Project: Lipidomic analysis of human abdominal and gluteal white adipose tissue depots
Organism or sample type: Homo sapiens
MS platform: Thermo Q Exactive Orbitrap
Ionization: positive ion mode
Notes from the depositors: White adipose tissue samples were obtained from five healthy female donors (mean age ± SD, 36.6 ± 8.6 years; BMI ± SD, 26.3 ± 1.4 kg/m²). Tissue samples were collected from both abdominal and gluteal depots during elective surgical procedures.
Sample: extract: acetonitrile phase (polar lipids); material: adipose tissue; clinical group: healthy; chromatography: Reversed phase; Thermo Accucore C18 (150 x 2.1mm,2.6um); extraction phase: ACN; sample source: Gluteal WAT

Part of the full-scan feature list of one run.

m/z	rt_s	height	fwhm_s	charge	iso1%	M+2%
634.8178	16	2.6e4	21	-	-	-
383.1795	16	1.8e4	24	-	-	-
420.7837	19	1.9e4	11	-	-	-
271.1169	24	1.9e4	27	-	-	-
654.5690	24	1.8e4	32	-	-	-
532.3858	27	2.3e4	32	-	-	-
424.2036	30	2.0e4	29	-	-	-
297.2066	32	2.0e4	32	-	-	-
541.4519	35	2.2e4	29	-	-	-
297.1702	35	1.9e4	32	-	-	-
252.1236	35	1.7e4	21	-	-	-
552.3959	38	1.8e4	19	-	-	-
549.3810	40	2.3e4	19	-	-	-
476.3074	46	5.9e5	8	-	-	-
520.3335	46	5.0e5	8	-	-	-
374.2539	46	4.0e5	13	-	-	-
564.3599	46	4.0e5	16	-	-	-
288.2174	46	1.8e5	34	-	-	-
420.8856	48	6.0e5	10	-	-	-
352.8977	48	5.9e5	10	-	-	-
488.8735	48	4.6e5	10	-	-	-
566.8897	48	4.0e5	13	-	-	-
294.9393	48	3.1e5	10	-	-	-
327.2017	48	2.9e5	8	-	-	-
258.2067	48	2.5e5	10	-	-	-
286.2019	48	2.0e5	29	-	-	-
256.1912	48	1.8e5	13	-	-	-
447.9049	48	1.3e5	10	-	-	-
735.4042	51	5.6e5	8	-	-	-
260.1859	51	5.4e5	13	-	-	-
474.3451	51	4.3e5	16	-	-	-
611.3913	51	3.8e5	13	-	-	-
857.4646	51	3.7e5	10	-	-	-
429.2366	51	3.1e5	11	-	-	-
257.1368	51	2.5e5	16	-	-	-
296.1861	53	6.0e5	11	-	-	-
309.2278	53	5.0e5	16	-	-	-
314.2330	53	4.8e5	13	-	-	-
711.4073	53	3.2e5	11	-	-	-
267.1575	53	3.1e5	19	-	-	-
271.1520	53	2.8e5	13	-	-	-
313.1630	53	2.2e5	16	-	-	-
284.2208	53	1.7e5	16	-	-	-
344.2217	56	4.1e5	11	-	-	-
353.1944	56	1.2e5	21	-	-	-
996.6009	59	6.0e5	24	1	59	-
338.2694	59	4.7e5	8	-	-	-
456.7940	59	3.8e5	27	-	-	-
491.7967	59	3.8e5	24	-	-	-
513.8100	59	3.6e5	24	-	-	-
520.8174	59	3.2e5	16	-	-	-
380.2801	59	2.9e5	11	-	-	-
332.8719	59	2.6e5	27	3	83	-
283.1908	59	2.2e5	21	-	-	-
281.1744	59	1.9e5	21	-	-	-
369.1891	59	1.9e5	11	-	-	-
293.1734	59	1.8e5	21	-	-	-
868.5534	59	1.6e5	21	1	64	-
337.1995	59	8.8e4	19	-	-	-
304.8961	59	8.7e4	11	-	-	-
253.1806	61	4.4e5	16	-	-	-
286.2382	61	3.4e5	51	-	-	-
478.3534	61	2.5e5	16	-	-	-
280.1856	61	2.2e5	16	3	67	-
298.2381	61	2.1e5	16	-	-	-
388.1854	61	2.1e5	13	-	-	-
424.3064	61	2.1e5	18	-	-	-
311.2219	61	2.1e5	43	-	-	-
297.2062	61	2.0e5	19	-	-	-
316.2484	61	1.8e5	21	-	-	-
302.2330	61	1.7e5	16	-	-	-
412.7679	61	1.6e5	27	2	66	-
273.1845	61	1.4e5	29	-	-	-
344.2434	61	1.3e5	24	-	-	-
400.3066	61	1.2e5	27	-	-	-
277.1781	64	5.2e5	11	-	-	-
300.2537	64	5.1e5	16	-	-	-
277.1436	64	4.3e5	16	-	-	-
452.3379	64	3.4e5	11	1	47	-
527.3669	64	3.3e5	16	-	-	-
281.2113	64	2.7e5	21	-	-	-
330.2643	64	2.6e5	27	-	-	-
313.2376	64	2.4e5	16	-	-	-
265.1802	64	1.9e5	27	-	-	-
294.8789	64	1.9e5	147	-	-	-
356.2799	64	1.7e5	35	-	-	-
312.2534	64	1.7e5	27	-	-	-
279.1956	64	1.6e5	21	-	-	-
271.1905	64	1.4e5	24	-	-	-
323.2217	64	1.2e5	29	-	-	-
307.1892	64	1.2e5	24	-	-	-
418.8808	64	1.2e5	134	-	-	-
321.2048	64	1.1e5	24	-	-	-
388.2692	64	1.0e5	21	-	-	-
341.2328	64	1.0e5	35	-	-	-
353.2315	64	1.0e5	19	-	-	-
386.2545	64	8.3e4	27	-	-	-
289.1794	64	8.1e4	24	-	-	-
288.2902	67	6.0e5	24	-	-	-
860.5945	67	5.9e5	11	-	-	-
343.2958	67	5.2e5	24	-	-	-
256.8510	67	4.7e5	27	-	-	-
311.1852	67	3.7e5	11	-	-	-
266.1748	67	3.7e5	16	-	-	-
414.2854	67	3.4e5	11	-	-	-
439.8167	67	2.6e5	13	-	-	-
400.2485	67	2.6e5	8	-	-	-
341.1961	67	2.6e5	13	-	-	-
521.3195	67	2.2e5	27	-	-	-
616.4638	67	2.1e5	11	-	-	-
768.5377	67	2.1e5	21	1	49	-
285.2062	67	2.1e5	24	-	-	-
328.2485	67	1.9e5	27	-	-	-
358.2957	67	1.9e5	40	-	-	-
269.1753	67	1.9e5	27	-	-	-
253.2166	67	1.6e5	51	-	-	-
362.2890	67	1.6e5	16	-	-	-
386.2906	67	1.5e5	13	-	-	-
376.2700	67	1.5e5	40	-	-	-
372.2748	67	1.5e5	21	-	-	-
299.2222	67	1.4e5	29	-	-	-
360.2747	67	1.2e5	16	-	-	-
350.8930	67	1.2e5	137	-	-	-
362.2541	67	1.1e5	24	-	-	-
335.2203	67	1.1e5	40	-	-	-
406.7866	69	2.7e5	19	-	-	-
464.8053	69	2.1e5	19	-	-	-
293.2113	69	1.9e5	43	-	-	-
353.7541	69	1.1e5	27	-	-	-
432.7837	69	1.0e5	21	-	-	-
326.2329	69	9.1e4	27	-	-	-
307.2264	69	8.9e4	29	-	-	-
314.2693	72	5.0e5	29	-	-	-
361.2350	72	2.2e5	11	-	-	-
291.1945	72	1.7e5	29	-	-	-
262.8885	72	1.3e5	270	-	-	-
256.2638	72	1.2e5	11	-	-	-
334.1418	75	5.9e5	11	-	-	-
254.2483	75	4.4e5	13	-	-	-
251.2009	75	3.3e5	32	-	-	-
384.3115	75	2.9e5	16	-	-	-
316.2849	75	2.2e5	21	-	-	-
370.2959	75	2.1e5	24	-	-	-
339.1936	75	2.0e5	13	-	-	-
375.7675	75	1.6e5	54	-	-	-
263.2010	75	1.4e5	21	-	-	-
290.2847	75	9.5e4	24	-	-	-
267.2324	75	9.5e4	45	-	-	-
288.2538	77	5.8e5	16	-	-	-
286.3109	77	4.4e5	13	-	-	-
295.2273	77	3.6e5	46	1	22	-
316.2655	77	2.6e5	16	-	-	-
324.2751	77	2.3e5	8	-	-	-
344.2800	77	1.8e5	27	-	-	-
270.3160	77	1.3e5	13	-	-	-
384.2510	77	1.0e5	11	-	-	-
339.2533	77	8.3e4	24	-	-	-
280.5206	77	7.4e4	32	-	-	-
283.2274	80	3.5e5	21	1	22	-
392.3531	80	3.5e5	11	-	-	-
341.2693	80	1.6e5	16	-	-	-
271.1697	80	1.3e5	13	-	-	-
346.8807	80	8.1e4	145	-	-	-
330.3007	80	6.8e4	24	-	-	-
289.2936	80	6.6e4	11	-	-	-
270.2434	80	5.9e4	35	-	-	-
286.9492	80	4.8e4	78	-	-	-
372.1366	83	5.6e5	16	-	-	-
253.1803	83	4.4e5	11	-	-	-
297.2429	83	4.4e5	56	1	20	-
325.2013	83	3.3e5	11	-	-	-
305.2100	83	1.7e5	32	-	-	-
343.1320	83	1.7e5	19	-	-	-
385.3166	83	1.2e5	13	-	-	-
352.2852	83	7.7e4	14	-	-	-
325.1629	85	3.9e5	8	-	-	-
376.3065	85	3.8e5	16	-	-	-
382.3171	85	2.3e5	11	-	-	-
360.3116	85	2.3e5	13	-	-	-
303.2324	85	2.3e5	19	-	-	-
332.2801	85	2.2e5	13	-	-	-
366.3013	85	1.6e5	8	-	-	-
337.2367	85	1.6e5	40	-	-	-
277.2166	85	1.2e5	69	-	-	-
404.3380	85	8.4e4	21	-	-	-
253.1627	85	7.2e4	11	-	-	-
287.2007	85	7.1e4	22	-	-	-
289.2168	85	6.7e4	40	-	-	-
251.1648	85	6.4e4	19	-	-	-
352.3218	85	5.8e4	13	-	-	-
309.2065	88	2.5e5	13	-	-	-
453.3263	88	1.2e5	11	-	-	-
278.2484	88	8.0e4	13	-	-	-
431.8587	88	4.0e4	72	-	-	-
315.1364	91	5.5e5	13	-	-	-
308.2226	91	4.6e5	13	-	-	-
309.2426	91	9.6e4	37	-	-	-
282.9056	91	6.7e4	86	-	-	-
311.8691	91	6.6e4	118	-	-	-
390.3222	91	6.6e4	126	-	-	-
318.2415	91	6.6e4	16	-	-	-
319.8803	91	4.0e4	43	-	-	-
343.1547	93	5.9e5	11	-	-	-
351.2532	93	1.3e5	11	-	-	-
339.2171	93	1.2e5	11	-	-	-
344.3164	93	5.9e4	40	-	-	-
460.3641	93	5.2e4	51	-	-	-
428.3384	93	4.1e4	24	-	-	-
402.3588	93	3.8e4	27	-	-	-
286.2746	96	8.2e4	19	-	-	-
340.2851	96	4.6e4	61	-	-	-
307.2636	96	4.6e4	37	-	-	-
652.4125	96	4.1e4	40	-	-	-
346.3322	99	3.8e5	13	1	24	-
293.1754	99	3.0e5	11	-	-	-
265.2168	99	2.8e5	13	-	-	-
384.3479	99	2.0e5	11	-	-	-
294.2432	99	1.3e5	13	-	-	-
319.2255	99	1.2e5	51	-	-	-
268.1994	99	1.2e5	11	-	-	-
255.1596	99	6.0e4	126	-	-	-
357.1477	102	4.3e5	19	1	17	-
616.1779	102	3.6e5	13	1	36	-
310.2361	102	2.7e5	8	-	-	-
346.3131	102	1.7e5	11	-	-	-
353.2693	102	1.5e5	29	-	-	-
398.3273	102	1.5e5	40	-	-	-
425.1355	102	1.3e5	19	-	-	-
477.0973	102	1.2e5	21	-	-	-
648.3867	102	8.8e4	11	-	-	-
499.0797	102	8.3e4	16	-	-	-
493.1231	102	7.5e4	11	-	-	-
442.1258	102	7.5e4	13	-	-	-
415.1066	102	5.6e4	13	-	-	-
487.1061	102	5.4e4	11	-	-	-
349.2359	102	4.6e4	27	-	-	-
412.3426	102	3.9e4	35	-	-	-
861.5997	102	3.9e4	51	-	-	-
261.1125	102	3.7e4	13	-	-	-
372.2748	102	3.1e4	13	-	-	-
269.2481	104	2.8e5	13	-	-	-
660.4909	104	7.0e4	11	-	-	-
314.3059	104	7.0e4	13	-	-	-
291.2316	104	6.6e4	69	-	-	-
254.1394	104	3.6e4	59	-	-	-
368.3166	104	3.2e4	35	-	-	-
542.3255	107	1.6e5	16	-	-	-
311.2585	107	1.4e5	48	-	-	-
620.4387	107	8.8e4	11	-	-	-
616.4646	107	8.7e4	11	-	-	-
486.8686	107	7.3e4	112	-	-	-
378.2759	107	4.8e4	16	-	-	-
275.2588	107	4.4e4	16	-	-	-
613.3474	110	5.4e5	8	-	-	-
280.2642	110	2.3e5	13	-	-	-
320.2567	110	1.9e5	13	-	-	-
416.2684	110	1.7e5	11	-	-	-
398.3636	110	4.7e4	27	-	-	-
468.3908	112	5.6e5	13	1	26	-
512.4170	112	4.3e5	13	-	-	-
548.3477	112	3.4e5	11	-	-	-
296.2592	112	3.1e5	11	-	-	-
314.3423	112	2.9e5	8	-	-	-
460.2948	112	2.9e5	11	-	-	-
504.3215	112	2.9e5	11	-	-	-
592.3741	112	2.5e5	11	-	-	-
336.3114	112	2.3e5	13	-	-	-
362.8663	112	1.8e5	147	-	-	-
319.2848	112	1.3e5	13	-	-	-
372.3116	112	1.3e5	56	-	-	-
305.9127	112	1.2e5	291	-	-	-
528.4117	112	1.1e5	13	-	-	-
572.4377	112	1.1e5	11	-	-	-
532.3858	112	1.1e5	13	-	-	-
363.3109	112	1.0e5	13	-	-	-
557.4463	112	7.7e4	11	-	-	-
379.8566	112	6.0e4	124	-	-	-
500.2786	112	6.0e4	13	-	-	-
279.1807	112	5.7e4	129	-	-	-
263.2374	112	5.7e4	124	-	-	-
253.1441	112	5.7e4	27	-	-	-
425.3678	112	5.4e4	13	-	-	-
335.2576	112	5.0e4	21	-	-	-
375.2511	112	5.0e4	21	-	-	-
420.3845	115	3.4e5	11	-	-	-
255.2325	115	2.6e5	24	-	-	-
415.3904	115	2.2e5	13	-	-	-
318.2417	115	1.8e5	11	-	-	-
488.3596	115	1.3e5	19	-	-	-
484.3857	115	1.2e5	16	-	-	-
518.3253	115	1.0e5	13	-	-	-
430.8544	115	8.2e4	126	-	-	-
369.3006	115	5.5e4	24	-	-	-
498.8426	115	4.8e4	59	-	-	-
272.2226	115	4.6e4	29	-	-	-
295.8841	115	4.5e4	53	-	-	-
328.2572	115	4.0e4	29	-	-	-
446.3490	115	3.9e4	40	-	-	-
273.1855	117	4.9e5	11	-	-	-
371.3275	117	3.2e5	13	-	-	-
301.2938	117	1.5e5	16	-	-	-
444.3329	117	1.2e5	16	-	-	-
356.3166	117	1.2e5	43	-	-	-
370.2959	120	2.0e5	11	-	-	-
440.3596	120	1.2e5	13	-	-	-
333.2409	120	6.2e4	40	-	-	-
288.2904	120	3.9e4	13	-	-	-
396.3330	123	1.5e5	13	-	-	-
595.3734	123	8.4e4	11	-	-	-
342.3738	123	4.2e4	53	-	-	-
369.1259	125	5.0e5	13	1	20	-
414.1839	125	3.8e5	11	-	-	-
468.3098	125	1.7e5	13	1	33	-
352.3066	125	1.2e5	16	-	-	-
370.3325	125	1.2e5	19	-	-	-
316.3217	125	1.2e5	29	-	-	-
335.2799	125	7.2e4	11	-	-	-
366.3222	125	4.2e4	16	-	-	-
371.1636	128	3.5e5	24	1	19	-
766.5331	128	1.3e5	11	-	-	-
439.1514	128	1.1e5	27	-	-	-
456.1416	128	6.1e4	16	-	-	-
507.1392	128	5.6e4	16	-	-	-
630.4803	128	4.9e4	16	-	-	-
501.1219	128	3.2e4	11	-	-	-
291.2536	131	4.2e5	16	1	16	-
722.5067	131	3.8e5	11	1	40	-
305.2693	131	3.4e5	13	1	20	-
308.2802	131	2.8e5	13	-	-	-
322.2958	131	2.4e5	13	-	-	-
568.3416	131	1.6e5	13	-	-	-
396.2754	131	1.3e5	13	-	-	-
491.1132	131	1.1e5	24	-	-	-
513.0957	131	7.4e4	32	-	-	-
646.4557	131	7.0e4	38	2	67	-
668.4690	131	5.6e4	21	-	-	-
586.4527	131	5.5e4	16	-	-	-
429.1227	131	4.9e4	16	-	-	-
783.4067	133	4.7e5	13	1	42	-
288.2540	133	2.7e5	13	-	-	-
806.4813	133	2.0e5	16	-	-	-
624.4429	133	9.3e4	27	2	71	-
339.2535	133	8.1e4	13	-	-	-
542.4269	133	6.6e4	27	-	-	-
293.1748	133	3.5e4	24	-	-	-
374.0639	133	3.2e4	16	-	-	-
602.4291	136	1.2e5	46	2	64	-
896.5959	136	1.2e5	11	-	-	-
580.4170	136	1.2e5	38	-	-	-
424.3428	136	9.7e4	11	-	-	-
498.4013	136	7.4e4	21	-	-	-
334.2511	136	5.1e4	11	-	-	-
852.5705	139	2.3e5	11	-	-	-
363.2512	139	1.1e5	11	-	-	-
526.2942	139	1.1e5	11	-	-	-
454.3751	139	8.2e4	24	-	-	-
762.4552	141	4.6e5	13	1	45	-
767.4115	141	3.9e5	11	1	38	-
808.5432	141	3.6e5	11	-	-	-
790.4866	141	1.9e5	13	1	43	-
558.4034	141	1.6e5	40	2	65	-
298.2748	141	8.5e4	27	-	-	-
314.3060	141	4.7e4	29	-	-	-
774.5491	141	3.7e4	32	-	-	-
728.4498	144	4.1e5	8	-	-	-
764.5168	144	4.1e5	13	-	-	-
507.3703	144	2.3e5	11	-	-	-
410.3485	144	1.4e5	11	-	-	-
372.3480	144	1.3e5	11	-	-	-
325.2742	144	8.5e4	56	-	-	-
580.9188	144	8.4e4	62	-	-	-
732.5484	147	5.0e5	13	-	-	-
485.3580	147	2.6e5	8	-	-	-
287.2222	147	2.0e5	13	-	-	-
332.2801	147	1.2e5	19	-	-	-
536.8928	147	8.4e4	46	-	-	-
337.2743	147	6.4e4	69	-	-	-
347.2564	147	4.7e4	27	-	-	-
369.2645	147	4.4e4	45	-	-	-
404.8200	147	3.6e4	56	-	-	-
281.2957	149	4.8e5	11	-	-	-
720.4909	149	3.3e5	11	-	-	-
463.3439	149	2.8e5	13	2	40	-
548.3345	149	1.7e5	11	-	-	-
542.3230	149	1.5e5	14	-	-	-
282.2797	149	1.3e5	16	-	-	-
570.3572	149	6.8e4	13	-	-	-
323.2222	149	5.1e4	19	-	-	-
447.8446	149	5.0e4	115	-	-	-
564.3601	149	5.0e4	104	-	-	-
689.5252	152	3.4e5	14	-	-	-
441.3328	152	2.2e5	14	2	54	-
324.2903	152	1.6e5	11	-	-	-
486.3799	152	1.5e5	11	-	-	-
293.2481	152	1.3e5	11	-	-	-
864.6273	152	1.1e5	19	-	-	-
334.8763	152	4.5e4	91	-	-	-
474.3802	152	4.4e4	85	-	-	-
393.2684	152	3.7e4	22	-	-	-
397.2957	155	3.2e5	13	-	-	-
